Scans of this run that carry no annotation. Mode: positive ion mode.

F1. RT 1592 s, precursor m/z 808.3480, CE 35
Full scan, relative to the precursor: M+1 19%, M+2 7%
质荷比;相对强度
613.167;317
614.234;88
645.169;195
646.319;45
652.205;43
684.189;64
775.206;1000
776.252;305

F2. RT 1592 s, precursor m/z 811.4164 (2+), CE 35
质荷比;相对强度
666.094;219
680.094;827
680.976;184
722.657;263
723.498;87
736.416;1000
737.051;987
788.186;334
793.156;138
801.751;120
1065.451;124
1164.511;301
1165.557;168
1221.640;135

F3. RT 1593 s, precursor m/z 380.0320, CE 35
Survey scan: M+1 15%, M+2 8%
质荷比;相对强度
310.076;22
311.267;128
311.982;1000

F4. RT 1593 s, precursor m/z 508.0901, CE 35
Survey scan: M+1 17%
质荷比;相对强度
352.266;100
377.913;231
379.879;125
455.206;136
461.990;295
464.225;105
465.541;114
475.528;375
476.137;894
490.100;1000
491.877;833
492.967;141
498.314;122
506.327;109

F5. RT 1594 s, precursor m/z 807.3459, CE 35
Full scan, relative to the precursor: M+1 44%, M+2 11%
质荷比;相对强度
522.234;22
613.155;310
645.173;164
652.119;42
684.182;58
775.220;1000

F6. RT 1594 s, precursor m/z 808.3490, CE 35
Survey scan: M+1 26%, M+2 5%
质荷比;相对强度
613.229;284
614.240;107
645.189;183
646.167;62
652.249;38
653.315;25
684.229;54
685.147;23
775.252;1000
776.227;425

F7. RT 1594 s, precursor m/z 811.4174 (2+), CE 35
质荷比;相对强度
665.877;81
666.705;74
680.096;493
681.036;91
722.583;135
736.554;1000
737.545;182
788.097;174
793.212;70
801.695;52
1065.464;81
1164.521;180
1165.535;99
1221.615;79

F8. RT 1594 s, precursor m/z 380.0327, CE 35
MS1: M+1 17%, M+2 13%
质荷比;相对强度
311.909;1000

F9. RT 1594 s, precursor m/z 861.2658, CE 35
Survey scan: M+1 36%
质荷比;相对强度
534.159;50
546.072;29
576.206;45
667.029;488
697.968;141
699.107;1000
706.167;50
738.130;132
739.049;23
828.196;83
829.113;396

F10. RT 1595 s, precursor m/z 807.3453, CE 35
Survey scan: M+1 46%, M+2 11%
质荷比;相对强度
613.216;299
645.180;145
652.199;48
684.135;48
775.245;1000

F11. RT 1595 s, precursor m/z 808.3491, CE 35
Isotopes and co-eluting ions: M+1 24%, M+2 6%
质荷比;相对强度
613.218;301
614.252;105
645.242;157
646.262;52
652.162;37
684.160;58
775.224;1000
776.319;414

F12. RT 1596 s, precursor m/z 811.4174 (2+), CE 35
质荷比;相对强度
665.770;72
666.570;70
680.080;463
681.068;99
722.598;135
736.574;1000
737.522;231
788.051;181
788.955;71
793.383;64
801.687;83
1164.531;172
1165.550;97
1221.618;74

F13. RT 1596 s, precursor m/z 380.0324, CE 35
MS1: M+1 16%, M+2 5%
质荷比;相对强度
311.922;1000

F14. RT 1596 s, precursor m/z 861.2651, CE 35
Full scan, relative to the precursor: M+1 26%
质荷比;相对强度
534.133;59
546.095;43
576.130;37
666.245;34
667.133;436
698.217;213
699.175;1000
706.235;38
738.205;128
739.165;29
828.082;70
829.118;379

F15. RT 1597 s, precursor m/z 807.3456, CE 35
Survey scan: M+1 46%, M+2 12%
质荷比;相对强度
613.225;303
645.153;131
652.185;49
684.285;50
775.235;1000

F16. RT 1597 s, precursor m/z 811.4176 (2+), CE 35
质荷比;相对强度
666.073;183
679.831;406
680.569;431
722.640;216
736.367;1000
737.056;937
788.092;285
793.591;107
801.677;81
1065.552;104
1164.568;265
1165.602;142
1221.491;121
1222.700;66

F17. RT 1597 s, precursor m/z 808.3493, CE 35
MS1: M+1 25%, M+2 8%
质荷比;相对强度
613.205;293
614.263;106
645.191;150
646.295;38
652.201;45
684.123;49
685.252;21
775.204;1000
776.219;350

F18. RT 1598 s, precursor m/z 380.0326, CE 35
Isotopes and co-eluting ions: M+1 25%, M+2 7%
质荷比;相对强度
310.173;21
311.890;1000

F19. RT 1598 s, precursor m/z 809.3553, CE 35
质荷比;相对强度
613.352;97
614.251;243
615.389;37
645.615;64
646.288;100
647.302;29
653.263;32
685.190;50
776.205;1000
777.337;142
780.453;26

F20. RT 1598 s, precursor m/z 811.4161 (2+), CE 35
质荷比;相对强度
666.081;191
679.837;363
680.519;540
722.636;211
736.369;1000
737.068;867
738.038;69
788.187;289
793.083;105
801.703;93
1065.490;115
1164.499;231
1165.539;155
1221.579;107

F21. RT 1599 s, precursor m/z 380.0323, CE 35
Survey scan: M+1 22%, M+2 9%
质荷比;相对强度
310.047;26
311.292;151
312.024;1000

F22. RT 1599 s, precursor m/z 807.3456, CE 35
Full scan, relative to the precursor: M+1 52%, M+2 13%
质荷比;相对强度
613.269;301
645.181;150
652.274;37
684.237;52
775.223;1000

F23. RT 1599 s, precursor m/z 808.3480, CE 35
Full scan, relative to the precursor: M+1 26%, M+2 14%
质荷比;相对强度
490.130;23
522.114;29
612.616;23
613.221;273
614.209;239
645.187;167
646.223;121
652.175;53
653.413;37
684.144;62
685.203;61
775.253;854
776.267;1000
780.354;21

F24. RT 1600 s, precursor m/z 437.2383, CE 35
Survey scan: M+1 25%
质荷比;相对强度
141.915;225
303.121;203
339.111;154
346.844;236
390.820;222
393.069;1000
394.212;265
401.250;264
405.267;173
419.206;695
420.846;163
422.284;146
423.098;462
427.795;493

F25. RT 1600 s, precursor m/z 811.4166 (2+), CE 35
质荷比;相对强度
666.110;266
679.818;473
680.532;469
722.659;237
736.279;916
737.027;1000
787.888;178
788.539;169
793.240;125
801.627;91
1065.513;124
1164.528;284
1165.595;194
1221.542;126

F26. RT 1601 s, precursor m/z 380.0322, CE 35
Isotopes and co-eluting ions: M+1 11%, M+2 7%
质荷比;相对强度
311.095;96
311.927;1000

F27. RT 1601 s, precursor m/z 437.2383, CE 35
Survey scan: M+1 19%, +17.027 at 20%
质荷比;相对强度
257.162;159
355.035;188
359.034;199
377.105;201
391.230;383
392.765;215
394.152;165
397.776;292
404.763;272
412.726;231
418.971;1000
420.192;226
428.042;362
435.239;186

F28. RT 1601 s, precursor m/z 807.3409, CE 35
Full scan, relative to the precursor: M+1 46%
质荷比;相对强度
595.204;34
613.254;343
627.251;29
645.157;148
652.266;54
684.192;56
763.169;23
775.206;1000

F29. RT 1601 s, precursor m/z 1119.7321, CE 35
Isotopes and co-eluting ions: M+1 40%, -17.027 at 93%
质荷比;相对强度
443.058;204
481.157;289
575.769;279
600.964;1000
632.834;310
648.078;368
762.577;405
789.187;504
881.254;222
925.077;214
950.823;301
957.033;714
988.216;172
1101.673;735

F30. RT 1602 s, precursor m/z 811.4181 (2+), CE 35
质荷比;相对强度
665.851;68
666.600;70
679.804;237
680.549;260
722.637;119
736.601;1000
737.479;166
787.872;92
788.489;71
793.218;64
1065.564;54
1164.523;159
1165.587;93
1221.573;62

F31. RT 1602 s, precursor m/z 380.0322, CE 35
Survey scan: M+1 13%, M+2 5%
质荷比;相对强度
311.307;131
312.022;1000

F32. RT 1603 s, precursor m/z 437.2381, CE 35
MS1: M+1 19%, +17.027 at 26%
质荷比;相对强度
245.103;107
319.308;133
351.016;248
359.121;122
382.003;217
390.914;438
393.075;260
396.475;174
413.425;117
419.072;1000
420.316;183
421.019;227
421.986;116
422.973;116

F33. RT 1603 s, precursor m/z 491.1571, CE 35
质荷比;相对强度
387.217;34
405.141;224
447.091;1000

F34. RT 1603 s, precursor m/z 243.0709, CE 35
质荷比;相对强度
153.160;189
158.986;215
197.000;356
199.033;1000
200.149;312
201.094;196
202.034;752
207.045;221
215.137;917
221.267;266
225.052;917
226.104;464
233.733;198
235.233;425

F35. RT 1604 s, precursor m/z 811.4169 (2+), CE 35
质荷比;相对强度
665.776;69
666.520;84
680.072;502
680.873;67
722.695;117
736.548;1000
737.423;147
787.843;102
788.563;113
793.202;68
1065.508;57
1164.594;153
1165.532;94
1221.659;68

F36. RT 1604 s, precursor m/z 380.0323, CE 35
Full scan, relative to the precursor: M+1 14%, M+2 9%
质荷比;相对强度
310.127;27
311.932;1000

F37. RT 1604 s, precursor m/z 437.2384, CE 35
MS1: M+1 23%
质荷比;相对强度
283.176;129
302.923;102
324.813;106
351.074;201
359.806;126
363.304;233
380.859;130
390.975;318
392.983;177
415.219;203
419.229;1000
421.188;165
422.971;168
425.323;139

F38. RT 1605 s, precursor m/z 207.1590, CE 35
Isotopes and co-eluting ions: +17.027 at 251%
质荷比;相对强度
89.125;253
132.998;566
145.027;346
151.086;1000
191.063;231
192.051;30
193.060;55

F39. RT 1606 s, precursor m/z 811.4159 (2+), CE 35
质荷比;相对强度
666.128;203
680.114;924
681.073;159
722.577;211
736.298;1000
737.016;969
788.054;288
789.102;108
793.339;115
801.732;118
1065.510;138
1164.552;303
1165.561;167
1222.596;97

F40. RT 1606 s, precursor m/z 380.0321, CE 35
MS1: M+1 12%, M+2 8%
质荷比;相对强度
311.883;1000

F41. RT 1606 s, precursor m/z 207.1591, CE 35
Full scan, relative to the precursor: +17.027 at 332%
质荷比;相对强度
89.046;210
101.055;21
133.061;488
145.107;291
151.073;1000
191.045;222
192.018;30
193.059;35

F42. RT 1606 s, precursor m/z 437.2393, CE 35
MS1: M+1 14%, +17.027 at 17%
质荷比;相对强度
189.238;322
197.076;236
309.179;197
351.016;884
364.820;324
377.345;231
381.268;242
394.274;300
401.455;306
412.208;203
419.287;1000
420.995;699
422.220;274
428.432;804

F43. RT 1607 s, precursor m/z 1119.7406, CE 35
质荷比;相对强度
733.339;343
734.134;231
814.386;220
837.865;1000
877.520;445
882.719;657
911.023;225
950.915;135
952.132;208
1027.958;922
1040.565;226
1059.080;680
1072.026;764
1101.416;428

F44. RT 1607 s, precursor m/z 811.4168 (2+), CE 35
质荷比;相对强度
666.084;110
680.100;452
681.028;98
722.660;122
736.607;1000
737.558;144
788.141;168
793.285;81
801.711;50
1065.472;78
1164.524;157
1165.539;97
1221.601;60
1222.639;45

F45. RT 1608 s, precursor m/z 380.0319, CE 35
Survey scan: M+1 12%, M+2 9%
质荷比;相对强度
310.039;31
311.265;184
311.997;1000

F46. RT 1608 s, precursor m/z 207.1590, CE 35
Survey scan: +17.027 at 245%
质荷比;相对强度
89.091;267
100.927;26
133.035;531
145.087;370
151.061;1000
189.101;27
191.025;275
192.140;31
192.957;51

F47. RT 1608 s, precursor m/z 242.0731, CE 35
质荷比;相对强度
88.068;159
102.038;102
141.166;96
156.054;74
166.114;91
170.107;117
180.057;85
201.066;1000
203.987;187
206.109;93
209.762;138
224.061;667
228.892;116
233.922;188

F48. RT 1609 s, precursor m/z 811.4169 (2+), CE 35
质荷比;相对强度
666.062;203
679.828;453
680.513;495
722.637;183
736.295;807
737.023;1000
788.095;297
789.170;112
793.280;110
801.762;86
1065.522;120
1164.552;258
1165.578;176
1221.555;106

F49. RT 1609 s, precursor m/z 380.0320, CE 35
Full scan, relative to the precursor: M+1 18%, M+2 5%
质荷比;相对强度
311.892;1000

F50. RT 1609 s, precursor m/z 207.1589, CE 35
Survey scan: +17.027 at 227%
质荷比;相对强度
133.012;532
145.071;286
151.063;1000
191.107;302
192.070;34
193.059;66

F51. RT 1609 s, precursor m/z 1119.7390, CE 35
质荷比;相对强度
376.957;218
538.465;195
683.456;199
757.641;206
789.172;262
837.806;287
867.117;203
877.711;177
921.503;198
989.626;184
1026.824;249
1087.383;217
1097.735;1000
1101.021;407

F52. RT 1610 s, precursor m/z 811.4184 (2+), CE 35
质荷比;相对强度
665.804;63
666.455;75
680.076;461
681.042;99
722.669;116
736.581;1000
737.591;178
787.841;104
788.615;100
793.132;57
801.701;55
1065.505;65
1164.549;166
1165.532;104

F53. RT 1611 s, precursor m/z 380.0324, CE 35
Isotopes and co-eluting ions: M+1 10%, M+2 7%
质荷比;相对强度
310.133;23
311.904;1000

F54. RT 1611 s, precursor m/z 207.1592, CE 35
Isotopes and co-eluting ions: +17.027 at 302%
质荷比;相对强度
89.114;247
101.125;27
133.125;515
145.148;293
151.032;1000
191.099;406
192.065;48
193.029;53

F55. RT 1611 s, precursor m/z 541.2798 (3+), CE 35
质荷比;相对强度
491.382;138
497.664;38
509.739;83
525.706;38
582.952;26
680.090;48
736.572;1000
737.414;76

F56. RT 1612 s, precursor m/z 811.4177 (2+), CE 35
质荷比;相对强度
666.102;179
679.864;476
680.491;454
722.705;192
736.306;1000
737.014;946
788.048;227
789.044;106
793.150;135
801.703;87
1065.475;124
1164.565;251
1165.589;143
1221.556;102

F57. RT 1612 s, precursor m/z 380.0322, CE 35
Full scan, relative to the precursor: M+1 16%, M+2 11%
质荷比;相对强度
311.971;1000

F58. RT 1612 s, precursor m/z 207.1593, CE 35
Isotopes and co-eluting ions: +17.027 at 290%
质荷比;相对强度
89.110;230
133.032;473
145.135;314
151.080;1000
189.151;24
191.049;494
192.072;57
192.983;104

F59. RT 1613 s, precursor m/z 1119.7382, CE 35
质荷比;相对强度
487.286;517
654.938;581
662.938;239
805.920;277
835.644;1000
845.123;554
925.207;615
930.415;515
939.290;313
950.875;498
953.564;290
957.057;844
1083.367;542
1087.425;992

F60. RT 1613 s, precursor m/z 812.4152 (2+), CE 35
质荷比;相对强度
666.988;103
679.950;95
680.748;500
681.489;133
723.402;135
736.911;541
737.561;1000
738.503;89
788.837;219
789.542;112
794.258;92
802.784;138
1165.524;106
1166.524;172

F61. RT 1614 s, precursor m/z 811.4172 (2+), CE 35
质荷比;相对强度
666.073;148
680.114;510
680.993;97
722.760;161
736.550;1000
737.472;184
787.811;121
788.579;135
793.244;74
801.672;59
1065.475;86
1164.531;158
1165.535;119
1221.577;68

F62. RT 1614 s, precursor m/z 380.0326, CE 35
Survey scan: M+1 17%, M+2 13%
质荷比;相对强度
311.934;1000

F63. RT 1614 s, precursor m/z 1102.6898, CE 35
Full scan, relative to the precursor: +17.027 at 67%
质荷比;相对强度
339.264;86
485.257;185
486.239;182
607.306;127
608.298;108
647.339;269
648.313;258
665.293;899
666.279;1000
893.324;103
971.560;96
1044.546;295
1083.550;110
1084.705;454

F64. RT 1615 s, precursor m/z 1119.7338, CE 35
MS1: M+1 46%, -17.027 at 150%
质荷比;相对强度
510.508;397
534.953;535
651.020;331
756.923;274
757.832;230
820.264;590
857.116;193
883.495;248
888.902;203
907.432;395
919.508;752
957.279;777
1086.711;1000
1087.804;338

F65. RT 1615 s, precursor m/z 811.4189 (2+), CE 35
质荷比;相对强度
666.537;72
680.037;484
680.989;109
722.564;107
736.595;1000
737.458;175
787.842;114
788.584;102
793.146;58
801.772;74
1065.483;86
1164.535;165
1165.558;86
1221.617;72

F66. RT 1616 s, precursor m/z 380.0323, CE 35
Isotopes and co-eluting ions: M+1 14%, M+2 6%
质荷比;相对强度
310.101;24
311.304;153
312.007;1000

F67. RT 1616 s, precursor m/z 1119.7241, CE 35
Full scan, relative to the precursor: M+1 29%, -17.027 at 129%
质荷比;相对强度
586.093;322
801.289;368
811.445;407
837.505;794
870.825;312
919.296;1000
951.132;317
964.363;409
970.765;551
1041.651;320
1058.827;387
1097.741;466
1101.327;385
1104.462;393

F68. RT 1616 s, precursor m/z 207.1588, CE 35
质荷比;相对强度
89.053;247
101.132;29
133.024;460
145.181;301
151.017;1000
175.072;27
189.172;23
191.028;646
192.035;140
193.011;144

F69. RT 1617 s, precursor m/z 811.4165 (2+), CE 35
质荷比;相对强度
666.087;129
679.782;307
680.486;277
722.696;146
736.649;1000
737.622;183
788.063;187
788.943;81
793.193;71
801.692;62
1065.535;87
1164.533;169
1165.537;125
1222.588;54

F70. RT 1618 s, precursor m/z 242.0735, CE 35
质荷比;相对强度
158.108;171
165.959;217
183.084;249
193.191;162
196.117;411
197.833;1000
198.899;181
200.954;917
203.907;581
205.042;199
214.056;374
224.186;949
227.794;166
233.282;806

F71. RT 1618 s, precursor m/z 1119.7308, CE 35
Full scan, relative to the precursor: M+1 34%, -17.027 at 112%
质荷比;相对强度
609.289;1000
618.266;399
683.869;342
859.362;591
904.302;549
907.505;412
919.225;597
922.753;299
946.449;302
957.298;778
995.961;455
1087.103;886
1101.443;635
1106.983;590

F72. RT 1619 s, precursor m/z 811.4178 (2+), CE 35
质荷比;相对强度
666.067;109
679.864;296
680.530;243
722.608;135
727.831;59
736.604;1000
737.554;141
788.105;162
793.719;66
801.812;60
1065.562;60
1164.575;168
1165.544;103
1221.595;61

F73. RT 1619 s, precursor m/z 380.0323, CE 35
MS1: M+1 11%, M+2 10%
质荷比;相对强度
311.877;1000

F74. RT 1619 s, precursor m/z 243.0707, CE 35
质荷比;相对强度
129.168;142
143.177;185
153.040;164
196.873;172
199.101;938
201.070;214
201.997;673
211.131;125
213.196;221
220.855;141
222.191;219
225.112;1000
226.124;295
233.117;125

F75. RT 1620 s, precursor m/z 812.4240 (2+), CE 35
质荷比;相对强度
666.276;77
667.069;105
680.628;554
681.507;117
723.281;146
736.773;355
737.486;1000
788.878;205
789.627;71
794.169;142
802.652;91
1067.442;60
1165.520;113
1166.531;164

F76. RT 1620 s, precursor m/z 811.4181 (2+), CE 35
质荷比;相对强度
665.786;108
666.552;104
680.050;720
681.021;130
722.684;190
736.414;1000
737.057;854
787.903;233
788.586;128
793.181;96
1065.553;141
1164.538;254
1165.556;125
1221.583;105

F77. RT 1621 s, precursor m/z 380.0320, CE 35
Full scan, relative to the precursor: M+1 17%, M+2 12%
质荷比;相对强度
310.046;49
311.004;188
311.959;1000

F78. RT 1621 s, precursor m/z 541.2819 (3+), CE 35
质荷比;相对强度
491.343;134
497.913;48
509.703;90
525.828;50
680.038;51
736.639;1000

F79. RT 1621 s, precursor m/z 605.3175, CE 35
质荷比;相对强度
393.159;543
443.265;66
543.369;158
548.820;151
549.461;338
559.031;1000
561.290;97
569.279;70
576.335;90
587.152;179
588.900;71
590.021;83
590.876;77
593.401;85

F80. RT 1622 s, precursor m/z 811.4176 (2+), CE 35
质荷比;相对强度
666.107;134
680.082;460
680.947;90
722.651;130
727.680;55
736.587;1000
737.462;185
788.056;172
793.247;68
801.783;63
1065.505;61
1164.571;166
1165.574;75
1221.552;66

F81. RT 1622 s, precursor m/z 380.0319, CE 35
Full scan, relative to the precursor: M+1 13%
质荷比;相对强度
311.898;1000

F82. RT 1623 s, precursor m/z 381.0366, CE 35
质荷比;相对强度
311.998;381
312.981;1000
340.074;20

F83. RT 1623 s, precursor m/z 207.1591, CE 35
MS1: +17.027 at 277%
质荷比;相对强度
106.915;26
133.125;524
145.082;334
151.148;889
189.064;27
191.037;1000
191.990;94
193.010;194

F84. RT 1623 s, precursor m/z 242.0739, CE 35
质荷比;相对强度
132.986;192
141.174;157
149.121;164
167.214;168
178.024;189
186.149;355
194.901;146
200.996;729
203.926;302
205.944;1000
209.049;148
214.191;177
224.173;805
227.924;309

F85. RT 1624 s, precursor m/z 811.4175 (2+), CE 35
质荷比;相对强度
666.215;150
680.103;503
680.969;122
722.698;114
736.595;1000
737.562;216
787.835;94
788.583;120
794.111;63
801.690;70
1065.466;77
1164.555;139
1165.641;112
1221.512;53

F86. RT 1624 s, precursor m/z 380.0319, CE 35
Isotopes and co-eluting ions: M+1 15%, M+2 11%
质荷比;相对强度
311.943;1000

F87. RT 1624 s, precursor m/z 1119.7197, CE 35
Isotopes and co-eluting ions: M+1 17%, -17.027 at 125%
质荷比;相对强度
655.897;185
747.672;255
837.879;649
925.251;364
957.213;178
962.680;142
977.878;259
996.211;253
1033.499;329
1035.908;645
1059.182;849
1079.076;1000
1099.342;389
1101.692;272

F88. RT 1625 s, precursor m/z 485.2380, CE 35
质荷比;相对强度
203.169;132
219.275;326
231.143;94
237.105;215
320.884;105
327.150;92
430.729;92
438.892;171
441.068;100
449.001;401
467.117;1000
468.918;356
469.932;214
471.039;167

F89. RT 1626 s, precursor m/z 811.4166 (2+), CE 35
质荷比;相对强度
666.030;132
679.856;286
680.566;276
722.730;145
736.560;1000
737.488;217
788.120;199
789.064;60
793.551;74
801.677;65
1065.514;77
1164.584;167
1165.596;109
1221.562;82

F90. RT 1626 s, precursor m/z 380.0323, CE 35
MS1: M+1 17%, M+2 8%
质荷比;相对强度
311.919;1000

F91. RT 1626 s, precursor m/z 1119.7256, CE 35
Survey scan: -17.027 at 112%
质荷比;相对强度
413.271;165
529.223;153
533.477;600
639.416;667
716.086;468
838.422;660
871.504;383
965.449;390
1026.818;1000
1064.297;614
1083.082;662
1091.573;236

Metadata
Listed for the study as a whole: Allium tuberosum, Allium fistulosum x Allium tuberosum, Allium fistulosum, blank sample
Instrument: LTQ-FT (Thermo Fisher Scientific)
This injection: organism: Allium tuberosum; tissue: leaf; cultivar: Kinumidori
Dataset: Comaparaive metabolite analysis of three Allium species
